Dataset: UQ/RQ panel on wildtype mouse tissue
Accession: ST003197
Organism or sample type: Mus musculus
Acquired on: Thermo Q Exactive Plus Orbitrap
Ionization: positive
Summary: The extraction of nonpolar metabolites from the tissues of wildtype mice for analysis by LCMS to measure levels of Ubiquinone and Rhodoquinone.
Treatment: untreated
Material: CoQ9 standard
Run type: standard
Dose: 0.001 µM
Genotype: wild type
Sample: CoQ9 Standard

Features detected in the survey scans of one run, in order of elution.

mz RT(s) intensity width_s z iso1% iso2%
612.5 243 2.0e4 6 - - -
776.6 243 1.7e4 10 1 48 -
869.7 243 1.4e4 4 - - -
766.5 243 4.2e4 12 - - -
648.5 243 3.1e4 6 1 40 -
700.5 243 2.2e4 7 - - -
714.5 243 1.2e4 7 - - -
610.5 243 1.1e4 6 - - -
852.5 243 1.0e4 12 - - -
705.5 243 1.0e4 3 - - -
833.4 244 2.3e4 7 - - -
697.6 244 1.8e4 3 - - -
717.5 244 1.8e4 8 - - -
703.5 244 1.4e4 9 - - -
817.5 245 4.1e4 6 1 56 22
630.6 245 4.0e4 2 - - -
680.5 245 4.0e4 4 - - -
685.4 245 3.9e4 9 - - -
938.5 245 1.6e4 6 - - -
952.6 245 1.3e4 9 1 68 -
604.4 245 1.2e4 6 - - -
820.5 245 1.0e4 12 - - -
753.6 245 6.6e4 3 1 49 -
644.5 245 5.1e4 4 1 24 -
688.5 245 4.4e4 9 - - -
600.5 245 3.9e4 28 - - -
744.6 245 3.0e4 12 - - -
604.6 245 2.8e4 4 - - -
605.4 245 2.0e4 5 - - -
773.4 245 1.9e4 17 - - -
652.5 245 1.6e4 5 - - -
611.2 245 1.5e4 7 - - -
715.5 245 1.5e4 4 - - -
604.0 245 1.4e4 4 - - -
728.6 245 1.3e4 4 - - -
908.5 245 1.3e4 12 - - -
613.5 245 1.1e4 9 - - -
898.7 245 1.0e4 11 - - -
893.7 246 2.7e4 7 - - -
833.6 246 1.9e4 14 - - -
703.5 246 1.9e4 5 - - -
659.5 246 1.8e4 6 - - -
733.6 246 1.5e4 4 - - -
749.5 247 1.1e4 7 - - -
678.5 247 6.8e4 26 - - -
716.6 247 5.5e4 18 - - -
730.6 247 4.0e4 8 1 59 -
881.3 247 2.3e4 5 - - -
781.6 247 2.1e4 18 - - -
657.5 247 2.1e4 10 - - -
804.6 247 1.7e4 28 - - -
855.8 247 1.4e4 2 - - -
853.7 247 1.4e4 4 - - -
608.5 247 1.3e4 2 - - -
610.6 248 5.1e4 10 1 40 -
630.6 248 4.5e4 26 - - -
906.6 248 3.1e4 9 - - -
601.5 248 3.1e4 10 - - -
613.5 248 1.6e4 9 - - -
618.6 248 1.6e4 8 - - -
694.5 248 1.6e4 6 - - -
818.6 248 1.5e4 11 - - -
636.5 248 1.5e4 6 - - -
737.5 248 1.4e4 9 - - -
754.5 248 1.4e4 7 - - -
633.6 248 1.4e4 5 - - -
795.5 248 1.2e4 7 - - -
724.5 248 1.2e4 11 - - -
614.5 248 4.4e4 21 1 64 -
604.0 248 4.2e4 3 - - -
665.0 248 2.8e4 11 - - -
654.5 248 2.0e4 6 - - -
728.6 248 2.0e4 2 - - -
737.6 248 1.9e4 13 - - -
650.5 248 1.7e4 9 - - -
743.5 248 1.6e4 4 - - -
719.5 248 1.3e4 4 - - -
641.5 248 1.2e4 17 - - -
662.0 249 3.6e4 3 - - -
802.6 249 2.1e4 25 - - -
693.5 249 2.1e4 14 - - -
611.3 249 1.4e4 10 - - -
646.5 249 1.4e4 5 - - -
637.4 249 1.1e4 11 - - -
975.7 249 1.1e4 4 - - -
644.5 250 5.8e4 13 - - -
641.4 250 5.6e4 50 - - -
602.5 250 4.7e4 2 - - -
990.7 250 3.4e4 4 1 82 -
671.5 250 3.2e4 6 - - -
729.4 250 2.9e4 26 - - -
717.6 250 2.7e4 14 - - -
659.5 250 2.4e4 4 - - -
967.6 250 2.3e4 2 - - -
931.6 250 2.2e4 2 - - -
950.7 250 2.1e4 3 - - -
892.6 250 1.9e4 6 - - -
846.6 250 1.6e4 28 - - -
795.6 250 1.6e4 10 - - -
612.6 250 6.0e4 12 1 36 -
